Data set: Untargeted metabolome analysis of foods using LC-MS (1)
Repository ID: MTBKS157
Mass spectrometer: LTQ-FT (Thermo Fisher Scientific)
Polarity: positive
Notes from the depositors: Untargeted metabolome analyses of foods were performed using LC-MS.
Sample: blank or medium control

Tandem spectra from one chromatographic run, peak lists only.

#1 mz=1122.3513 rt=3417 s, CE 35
337.8128 : 15% / 555.1730 : 66% / 566.1360 : 13% / 677.9369 : 29% / 778.1872 : 76% / 789.9255 : 29% / 878.1251 : 29% / 890.7238 : 14% / 990.0298 : 100% / 1090.3704 : 21%

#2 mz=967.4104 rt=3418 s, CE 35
537.0457 : 7% / 783.2204 : 83% / 797.0722 : 55% / 832.8206 : 33% / 929.6818 : 14% / 931.2037 : 25% / 944.8997 : 100% / 946.3401 : 43%

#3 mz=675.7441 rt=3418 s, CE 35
470.0858 : 45% / 658.2579 : 100%

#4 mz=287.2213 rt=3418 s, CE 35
180.8310 : 9% / 215.0848 : 4% / 241.1040 : 17% / 245.8989 : 8% / 266.2712 : 21% / 269.1342 : 100% / 269.9956 : 27%

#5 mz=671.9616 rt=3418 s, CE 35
309.0908 : 23% / 378.2118 : 25% / 393.3293 : 17% / 511.3414 : 47% / 514.4323 : 21% / 528.2360 : 25% / 571.3607 : 6% / 583.5350 : 7% / 597.5850 : 24% / 606.1818 : 29% / 608.4500 : 32% / 613.0952 : 12% / 619.5859 : 10% / 628.4876 : 21% / 641.6332 : 31% / 644.0370 : 44% / 649.0812 : 30% / 653.4982 : 100% / 654.7336 : 27% / 655.4882 : 16% / 665.9337 : 9%

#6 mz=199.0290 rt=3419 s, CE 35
66.9004 : 7% / 81.0226 : 20% / 82.9070 : 30% / 83.9769 : 6% / 93.0357 : 10% / 96.9601 : 35% / 97.9731 : 5% / 99.0387 : 10% / 99.8587 : 23% / 107.0837 : 24% / 110.8843 : 25% / 114.1529 : 17% / 120.9854 : 15% / 122.1019 : 8% / 122.8793 : 17% / 129.0212 : 7% / 134.9256 : 8% / 136.9767 : 7% / 139.0818 : 15% / 141.0575 : 5% / 142.1161 : 6% / 154.0224 : 5% / 154.9642 : 10% / 156.0251 : 6% / 157.2008 : 17% / 158.0004 : 45% / 163.0790 : 21% / 181.0007 : 100%

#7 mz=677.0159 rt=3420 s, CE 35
235.8201 : 54% / 301.0707 : 75% / 341.3527 : 53% / 381.4363 : 67% / 424.3173 : 100% / 469.0945 : 14% / 487.0593 : 36% / 522.7214 : 56% / 531.9423 : 28% / 543.3179 : 54% / 562.7733 : 88% / 608.1451 : 66% / 615.1624 : 28% / 617.2304 : 16% / 631.5027 : 63% / 634.0671 : 37% / 636.2250 : 25% / 649.2072 : 49% / 658.2416 : 43% / 659.4578 : 47%

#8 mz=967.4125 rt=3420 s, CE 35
393.8763 : 5% / 441.5182 : 34% / 753.2981 : 91% / 858.3441 : 64% / 913.0443 : 27% / 927.0516 : 30% / 930.7969 : 50% / 931.5757 : 100% / 935.6138 : 59% / 949.1780 : 31% / 951.7271 : 18%

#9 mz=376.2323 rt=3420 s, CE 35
116.0386 : 3% / 161.0766 : 8% / 173.1903 : 7% / 182.8406 : 11% / 194.9782 : 6% / 200.9067 : 4% / 228.8216 : 3% / 233.2524 : 9% / 241.2265 : 5% / 247.0845 : 5% / 251.2466 : 7% / 253.0281 : 10% / 271.0463 : 14% / 277.3206 : 19% / 299.3351 : 15% / 300.3047 : 4% / 309.2836 : 6% / 313.1001 : 6% / 323.2566 : 4% / 327.0388 : 40% / 330.1361 : 3% / 335.0784 : 15% / 341.1247 : 100% / 345.1096 : 12% / 352.9446 : 6% / 358.2634 : 14% / 359.0194 : 50% / 372.0141 : 8%

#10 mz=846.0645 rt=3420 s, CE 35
271.3322 : 5% / 349.0365 : 24% / 577.8854 : 9% / 637.4959 : 52% / 712.9375 : 24% / 784.9122 : 12% / 786.1238 : 20% / 806.4177 : 100% / 827.8951 : 16%

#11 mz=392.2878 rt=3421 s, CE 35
113.1509 : 13% / 144.1191 : 13% / 149.0374 : 75% / 150.1019 : 35% / 151.0739 : 8% / 164.9792 : 8% / 166.9780 : 72% / 168.0210 : 23% / 182.9975 : 45% / 207.0899 : 7% / 260.2755 : 7% / 261.2117 : 12% / 261.8595 : 17% / 276.9661 : 16% / 278.9350 : 27% / 280.0930 : 100% / 319.7088 : 19% / 325.2023 : 15% / 329.1806 : 12% / 343.0938 : 11% / 352.9125 : 19% / 356.8913 : 60% / 358.3697 : 17% / 364.4016 : 15% / 374.1248 : 52% / 375.1521 : 17% / 382.7449 : 23% / 384.0243 : 16%

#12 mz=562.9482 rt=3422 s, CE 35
239.2670 : 25% / 473.4341 : 56% / 484.5914 : 38% / 527.3340 : 11% / 544.3378 : 61% / 545.0724 : 48% / 553.2659 : 100%
